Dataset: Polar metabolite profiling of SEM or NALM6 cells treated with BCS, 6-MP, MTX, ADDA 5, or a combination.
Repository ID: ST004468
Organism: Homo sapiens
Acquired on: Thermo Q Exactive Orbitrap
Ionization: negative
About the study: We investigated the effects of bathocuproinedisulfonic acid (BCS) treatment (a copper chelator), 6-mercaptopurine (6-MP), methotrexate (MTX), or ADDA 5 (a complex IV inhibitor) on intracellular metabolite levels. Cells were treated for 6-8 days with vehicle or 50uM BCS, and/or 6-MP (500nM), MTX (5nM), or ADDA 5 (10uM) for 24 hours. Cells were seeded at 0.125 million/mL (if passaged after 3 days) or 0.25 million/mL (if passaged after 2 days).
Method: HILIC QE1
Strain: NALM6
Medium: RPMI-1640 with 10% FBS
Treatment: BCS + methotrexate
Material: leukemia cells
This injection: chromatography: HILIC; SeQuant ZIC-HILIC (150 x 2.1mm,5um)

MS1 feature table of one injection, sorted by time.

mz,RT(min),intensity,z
406.993,6.29,1.6e6,-
361.023,6.29,1.5e6,-
373.023,6.29,1.3e6,-
233.048,6.29,1.2e6,-
492.067,6.29,1.2e6,-
351.012,6.29,1.1e6,-
523.076,6.29,1.1e6,-
263.023,6.29,1.0e6,-
790.939,6.29,1.0e6,-
192.040,6.29,9.8e5,-
419.065,6.29,9.6e5,-
153.067,6.29,9.6e5,-
410.048,6.29,9.4e5,-
293.176,6.29,9.2e5,-
294.994,6.29,9.2e5,-
460.078,6.29,9.1e5,-
234.062,6.29,9.1e5,-
319.048,6.29,9.0e5,-
151.061,6.29,8.9e5,-
404.045,6.29,8.9e5,-
126.905,6.29,8.4e5,-
404.066,6.29,8.1e5,-
458.903,6.29,8.1e5,-
295.886,6.29,7.6e5,-
116.983,6.29,7.6e5,-
123.057,6.29,7.4e5,-
505.065,6.29,7.3e5,-
425.004,6.29,7.2e5,-
217.016,6.29,6.9e5,-
511.076,6.29,6.8e5,-
132.019,6.29,6.8e5,-
322.047,6.29,6.6e5,-
303.052,6.29,6.5e5,-
261.043,6.29,6.5e5,-
582.979,6.29,6.5e5,-
347.043,6.29,6.4e5,-
234.034,6.29,6.2e5,-
332.063,6.29,6.1e5,-
183.041,6.29,5.9e5,-
419.036,6.29,5.7e5,-
342.045,6.29,5.6e5,-
331.049,6.29,5.6e5,-
286.057,6.29,5.5e5,-
163.077,6.29,5.5e5,-
297.883,6.29,5.4e5,-
321.066,6.29,5.4e5,-
563.107,6.29,5.3e5,-
243.032,6.29,5.2e5,-
387.822,6.29,5.1e5,-
256.237,6.29,5.0e5,-
455.041,6.29,5.0e5,-
514.031,6.29,4.9e5,-
454.009,6.29,4.9e5,-
286.920,6.29,4.8e5,-
183.971,6.29,4.8e5,-
399.090,6.29,4.7e5,-
465.070,6.29,4.6e5,-
374.079,6.29,4.5e5,-
339.003,6.29,4.3e5,-
155.035,6.29,4.2e5,-
477.070,6.29,4.1e5,-
372.027,6.29,4.1e5,-
616.087,6.29,4.0e5,-
522.016,6.29,4.0e5,-
381.031,6.29,3.9e5,-
531.118,6.29,3.8e5,-
187.073,6.29,3.7e5,-
353.993,6.29,3.7e5,-
274.026,6.29,3.7e5,-
321.985,6.29,3.6e5,-
131.012,6.29,3.5e5,-
379.979,6.29,3.5e5,-
427.941,6.29,3.5e5,-
123.015,6.31,9.1e5,-
127.040,6.31,4.3e5,-
124.040,6.31,3.8e5,-
226.997,6.31,3.6e5,-
403.061,6.34,6.6e6,-
191.039,6.34,5.6e6,-
409.044,6.34,5.5e6,-
320.063,6.34,4.4e6,-
249.043,6.34,3.6e6,-
245.972,6.34,3.1e6,-
162.041,6.34,2.5e6,-
259.978,6.34,2.5e6,-
209.031,6.34,2.1e6,-
255.233,6.34,1.9e6,-
151.997,6.34,1.6e6,-
405.048,6.34,1.4e6,-
408.060,6.34,1.3e6,-
122.025,6.34,1.3e6,-
222.062,6.34,1.0e6,-
292.068,6.34,9.9e5,-
229.036,6.34,9.1e5,-
350.073,6.34,8.8e5,-
422.005,6.34,6.9e5,-
121.041,6.34,6.7e5,-
190.027,6.34,6.6e5,-
261.967,6.34,6.6e5,-
479.086,6.34,6.6e5,-
